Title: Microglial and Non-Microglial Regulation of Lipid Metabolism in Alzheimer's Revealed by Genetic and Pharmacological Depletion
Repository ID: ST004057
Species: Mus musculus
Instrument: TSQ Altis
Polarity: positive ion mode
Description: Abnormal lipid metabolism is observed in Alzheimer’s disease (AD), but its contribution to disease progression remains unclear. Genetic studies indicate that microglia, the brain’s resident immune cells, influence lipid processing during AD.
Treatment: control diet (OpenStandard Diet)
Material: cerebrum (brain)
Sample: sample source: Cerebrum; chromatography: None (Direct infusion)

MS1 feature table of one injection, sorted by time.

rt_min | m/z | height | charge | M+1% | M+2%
6.80 | 976.9 | 1.7e5 | - | - | -
6.81 | 949.8 | 1.8e5 | - | - | -
6.83 | 608.4 | 2.0e5 | - | - | -
6.83 | 729.1 | 1.8e5 | - | - | -
6.84 | 857.8 | 2.1e5 | - | - | -
6.84 | 730.1 | 2.0e5 | - | - | -
6.84 | 951.4 | 1.9e5 | - | - | -
6.85 | 667.5 | 2.1e5 | - | - | -
6.85 | 982.9 | 1.8e5 | - | - | -
6.85 | 960.2 | 1.7e5 | - | - | -
6.87 | 996.4 | 1.8e5 | - | - | -
6.87 | 649.5 | 1.6e5 | - | - | -
6.87 | 908.1 | 1.4e5 | - | - | -
6.88 | 902.1 | 2.0e5 | - | - | -
6.88 | 689.1 | 1.7e5 | - | - | -
6.89 | 895.0 | 2.0e5 | - | - | -
6.89 | 619.9 | 2.0e5 | - | - | -
6.91 | 901.2 | 2.2e5 | - | - | -
6.91 | 931.5 | 1.9e5 | - | - | -
6.91 | 607.0 | 1.7e5 | - | - | -
6.91 | 890.1 | 1.6e5 | - | - | -
6.92 | 885.4 | 2.1e5 | - | - | -
6.92 | 629.1 | 1.9e5 | - | - | -
6.93 | 652.2 | 2.2e5 | - | - | -
6.93 | 611.0 | 1.6e5 | - | - | -
